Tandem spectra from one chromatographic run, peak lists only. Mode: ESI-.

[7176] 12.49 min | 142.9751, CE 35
strong (>30%): 59.014
medium (5-30%): 80.916
weak (<5%): 108.115

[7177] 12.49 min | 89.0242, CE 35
strong (>30%): 50.862 64.140 89.024

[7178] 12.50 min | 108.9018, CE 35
strong (>30%): 52.374 58.835 65.354 68.479 68.909 72.236 77.645 78.314 91.812 95.975 98.969

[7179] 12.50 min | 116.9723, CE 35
strong (>30%): 59.013 63.082 74.049 88.087 110.070

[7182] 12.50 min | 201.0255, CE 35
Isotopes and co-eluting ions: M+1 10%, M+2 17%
strong (>30%): 59.014
medium (5-30%): 62.909 66.999 93.988

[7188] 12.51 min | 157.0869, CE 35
strong (>30%): 59.014

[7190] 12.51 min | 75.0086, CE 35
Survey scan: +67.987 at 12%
strong (>30%): 63.185 64.723 65.125 65.431 75.008

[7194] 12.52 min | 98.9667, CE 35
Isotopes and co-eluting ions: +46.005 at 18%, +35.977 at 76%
strong (>30%): 60.993
medium (5-30%): 50.091 51.548 52.989 55.178 58.853 59.013 59.616 63.881 71.243 71.415 73.686 76.448 79.391 86.324

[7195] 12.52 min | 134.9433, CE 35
strong (>30%): 51.120 59.013 65.678 89.648 90.210 101.791 124.507

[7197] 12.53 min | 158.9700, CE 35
strong (>30%): 59.014
medium (5-30%): 61.018
weak (<5%): 60.017

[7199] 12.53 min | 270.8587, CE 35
strong (>30%): 57.919 59.013 65.006 132.946 149.059 217.899

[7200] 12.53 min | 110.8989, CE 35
strong (>30%): 51.286 59.663 65.889 66.517 69.184 79.555 92.207 97.484 97.633 98.284

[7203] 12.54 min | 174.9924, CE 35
strong (>30%): 59.014
medium (5-30%): 55.949 109.861 129.892

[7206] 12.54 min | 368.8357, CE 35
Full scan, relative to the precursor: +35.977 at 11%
strong (>30%): 59.013 85.108 172.889 188.048 236.219 324.192

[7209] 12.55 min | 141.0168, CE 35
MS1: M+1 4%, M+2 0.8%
strong (>30%): 59.014

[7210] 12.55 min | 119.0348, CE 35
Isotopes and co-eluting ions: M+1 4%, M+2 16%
strong (>30%): 59.014

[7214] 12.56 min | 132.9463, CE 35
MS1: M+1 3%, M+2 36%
strong (>30%): 59.013
medium (5-30%): 57.945 75.697 80.858 104.384

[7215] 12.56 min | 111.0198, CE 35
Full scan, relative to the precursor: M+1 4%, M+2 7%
strong (>30%): 51.386 58.814 61.878 80.491 101.405 111.019
medium (5-30%): 53.290 56.542 58.595

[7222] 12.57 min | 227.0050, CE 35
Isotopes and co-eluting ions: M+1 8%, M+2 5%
strong (>30%): 59.014
medium (5-30%): 148.973 166.983

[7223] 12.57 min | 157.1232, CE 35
strong (>30%): 59.014

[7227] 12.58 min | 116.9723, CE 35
strong (>30%): 52.836 53.408 57.274 59.013 64.084 68.612 97.377 109.753
medium (5-30%): 59.832

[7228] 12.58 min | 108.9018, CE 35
strong (>30%): 52.890 56.587 59.983 69.464

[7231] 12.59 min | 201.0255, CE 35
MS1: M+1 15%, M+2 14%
strong (>30%): 59.013 173.544
medium (5-30%): 80.865 84.662 97.791 113.452 127.472 138.093 152.250 169.666 183.383 194.031

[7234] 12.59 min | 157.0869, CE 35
strong (>30%): 59.014

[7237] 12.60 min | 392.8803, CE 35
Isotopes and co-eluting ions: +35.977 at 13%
strong (>30%): 59.013 156.990
medium (5-30%): 60.008 68.038 80.875 104.921 141.017 144.941 235.845 278.711 310.016

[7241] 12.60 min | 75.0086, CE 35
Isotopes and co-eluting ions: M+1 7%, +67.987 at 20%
strong (>30%): 58.824 61.766 63.201 63.651 73.423 75.008

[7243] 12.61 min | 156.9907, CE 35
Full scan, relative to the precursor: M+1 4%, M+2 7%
strong (>30%): 59.014

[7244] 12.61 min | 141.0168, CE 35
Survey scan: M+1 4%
strong (>30%): 59.014

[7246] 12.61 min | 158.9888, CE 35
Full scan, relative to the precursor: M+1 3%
strong (>30%): 59.014
medium (5-30%): 61.018

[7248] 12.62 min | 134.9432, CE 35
strong (>30%): 53.003 59.013 92.902 99.925

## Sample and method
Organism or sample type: Vibrio cholerae
Instrument: Thermo Fusion Orbitrap
Strain: N16961 background
Method: hilic neg
Material: bacterial cells
Run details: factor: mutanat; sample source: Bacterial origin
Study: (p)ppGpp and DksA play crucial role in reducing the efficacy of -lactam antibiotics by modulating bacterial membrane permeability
